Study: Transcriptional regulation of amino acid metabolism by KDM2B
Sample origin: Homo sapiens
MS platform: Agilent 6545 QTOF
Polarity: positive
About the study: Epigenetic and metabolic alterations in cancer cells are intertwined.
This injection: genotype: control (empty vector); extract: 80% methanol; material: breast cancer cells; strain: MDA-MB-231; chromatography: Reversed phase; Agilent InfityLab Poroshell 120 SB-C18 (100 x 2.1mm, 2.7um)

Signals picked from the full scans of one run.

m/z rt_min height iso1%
304.1911 6.40 1.3e6 -
104.0708 6.40 7.5e5 -
202.1070 6.40 6.3e5 -
349.1941 6.40 3.9e5 -
321.2015 6.40 3.9e5 -
333.0494 6.40 3.8e5 -
198.1121 6.40 2.0e5 -
348.1985 6.40 2.0e5 -
259.1330 6.41 1.0e6 -
256.1145 6.41 6.5e5 -
216.1223 6.41 5.6e5 -
479.1791 6.41 2.0e5 -
318.0851 6.41 1.9e5 -
786.1643 6.43 4.9e5 29
409.2072 6.45 1.5e6 20
349.6960 6.45 1.6e5 67
364.7018 6.50 9.4e5 36
701.3343 6.51 6.6e5 64
248.0333 6.51 1.9e5 -
341.1157 6.53 4.4e5 16
252.1226 6.59 3.9e5 -
378.1319 6.59 2.2e5 17
180.1015 6.59 1.7e5 -
307.1318 6.60 2.1e5 20
304.1745 6.61 5.4e5 16
260.1487 6.61 3.0e5 -
91.0393 6.61 2.9e5 -
261.1439 6.61 2.0e5 -
251.6647 6.62 1.6e6 5
235.1797 6.62 5.4e5 17
332.2062 6.62 5.0e5 16
502.3218 6.62 5.0e5 27
392.1805 6.63 9.4e5 23
270.1904 6.63 2.4e5 -
253.1638 6.63 1.7e5 -
311.1266 6.66 4.7e5 15
297.1257 6.66 2.6e5 -
632.7973 6.67 8.5e5 64
528.2872 6.67 3.7e5 -
528.0363 6.67 3.6e5 58
703.7143 6.67 3.4e5 95
190.0529 6.68 4.1e5 -
364.1855 6.68 2.6e5 18
169.0854 6.69 8.7e5 -
301.1866 6.71 1.0e6 27
663.3852 6.71 4.8e5 67
332.4464 6.71 2.6e5 -
332.1374 6.72 3.9e5 -
276.1437 6.72 3.3e5 -
149.1168 6.73 3.8e5 -
190.1070 6.74 1.5e6 -
144.1016 6.74 3.6e5 -
287.0799 6.75 9.4e5 -
415.2272 6.75 2.0e5 12
152.0702 6.75 1.7e5 -
109.0648 6.76 2.4e5 -
186.1119 6.78 2.0e5 -
261.1439 6.80 1.8e5 -
333.1643 6.80 1.8e5 -
153.0907 6.81 3.1e5 -
682.3301 6.82 3.9e5 69
111.0806 6.82 3.8e5 -
220.1175 6.84 1.0e6 7
188.1278 6.84 2.7e5 -
216.1590 6.84 2.4e5 -
593.8597 6.84 1.7e5 66
311.1268 6.85 5.0e5 10
529.2960 6.85 1.9e5 22
307.1318 6.87 2.9e5 18
194.1172 6.88 4.3e5 -
689.3405 6.88 2.5e5 64
459.8961 6.88 1.7e5 100
290.1587 6.90 1.3e6 13
457.1113 6.90 6.9e5 20
327.2004 6.90 5.3e5 -
358.2059 6.90 4.6e5 16
372.2587 6.90 2.8e5 18
158.0122 6.91 2.4e5 -
304.1745 6.92 5.2e5 15
332.2062 6.92 3.9e5 -
194.0070 6.92 3.4e5 -
320.2057 6.93 2.7e5 -
262.1644 6.94 6.0e5 -
158.0960 6.94 2.3e5 -
217.1063 6.97 2.7e5 -
333.1643 6.97 2.6e5 -
280.1750 6.97 1.8e5 -
166.1434 6.98 1.0e6 -
202.0858 6.98 4.7e5 -
243.1333 6.98 4.6e5 -
248.1483 6.98 3.5e5 12
180.0803 6.98 3.0e5 -
197.0059 6.98 1.9e5 -
461.2554 6.98 1.6e5 57
799.6630 6.99 5.2e5 59
639.9335 6.99 4.8e5 7
640.1332 6.99 4.5e5 -
799.9150 6.99 4.5e5 -
131.1065 6.99 4.4e5 -
276.1797 6.99 3.8e5 -
799.4109 6.99 2.8e5 56
640.3328 6.99 2.5e5 -
95.0859 7.00 6.4e5 -
639.7307 7.00 2.7e5 24
533.4452 7.00 1.9e5 49
640.5333 7.00 1.7e5 -
283.2625 7.00 1.7e5 -
450.7598 7.03 5.0e5 50
381.2043 7.03 3.1e5 33
383.5570 7.03 2.8e5 51
125.0388 7.03 2.0e5 -
232.1538 7.04 3.8e5 -
166.0861 7.06 2.1e5 -
353.6804 7.09 3.9e5 39
347.6965 7.09 2.3e5 -
423.2518 7.09 1.9e5 42
86.0605 7.10 2.6e5 -
387.2596 7.11 2.3e5 -
192.1014 7.12 3.7e5 15
472.2754 7.12 2.0e5 20
507.2105 7.13 2.8e5 23
295.1285 7.13 1.9e5 19
531.3084 7.13 1.7e5 63
149.1168 7.15 1.6e6 7
766.8538 7.15 7.3e5 67
166.1434 7.15 4.8e5 -
131.1066 7.15 1.7e5 -
350.0829 7.16 4.1e5 13
765.8435 7.16 2.1e5 85
302.2067 7.17 7.7e5 14
721.3550 7.17 2.1e5 91
301.1866 7.18 1.5e6 32
345.1101 7.18 4.6e5 -
951.2862 7.18 2.4e5 -
601.3660 7.18 2.2e5 28
792.9071 7.18 1.8e5 -
951.6892 7.18 1.8e5 -
951.4878 7.18 1.8e5 -
951.0851 7.18 1.7e5 27
307.1316 7.19 5.6e5 15
380.1843 7.19 2.5e5 -
306.1904 7.21 5.9e5 -
364.1880 7.21 3.7e5 15
138.0909 7.21 2.0e5 -
200.2004 7.21 1.7e5 -
457.2649 7.22 4.2e5 22
278.1589 7.22 3.2e5 -
643.6928 7.22 2.9e5 123
483.2713 7.22 2.7e5 -
210.1344 7.22 2.7e5 -
483.0218 7.22 2.2e5 66
240.0861 7.22 2.1e5 -
366.1645 7.23 4.4e5 18
109.1013 7.23 2.8e5 -
145.1221 7.23 2.4e5 -
294.1906 7.24 6.2e5 -
668.3408 7.25 4.0e5 46
136.0755 7.25 3.9e5 -
668.0911 7.25 3.0e5 87
459.2538 7.25 2.8e5 23
570.8040 7.25 2.7e5 -
890.4543 7.25 1.7e5 128
570.5533 7.25 1.6e5 95
257.1135 7.27 6.8e5 -
165.0908 7.27 2.3e5 -
254.1019 7.28 4.1e5 -
143.1064 7.28 2.2e5 -
243.1334 7.30 7.7e5 -
561.2886 7.31 1.8e5 -
587.2345 7.32 3.4e5 32
561.4879 7.32 1.6e5 -
367.1489 7.34 2.2e5 18
670.6327 7.35 1.9e5 95
341.1159 7.36 2.8e5 -
307.1318 7.38 5.1e5 15
455.7363 7.40 2.8e5 49
568.3449 7.41 3.8e5 75
509.0245 7.41 1.9e5 -
678.0275 7.41 1.8e5 121
379.2319 7.41 1.7e5 50
279.1693 7.42 5.8e5 20
402.2326 7.42 4.4e5 16
416.2841 7.42 3.6e5 17
371.2270 7.43 6.0e5 16
314.7099 7.43 3.2e5 -
127.0387 7.43 2.6e5 -
432.2602 7.43 2.0e5 -
579.7916 7.44 1.8e5 49
125.0388 7.46 1.9e5 -
376.2325 7.48 6.2e5 -
348.2012 7.48 5.0e5 17
685.7110 7.48 4.3e5 117
478.2698 7.48 4.1e5 50
319.1827 7.48 3.2e5 51
538.3164 7.48 1.8e5 61
377.1446 7.49 2.6e5 -
86.0605 7.52 2.5e5 -
256.0356 7.52 1.9e5 -
103.1313 7.53 2.4e5 -
166.0860 7.53 2.0e5 -
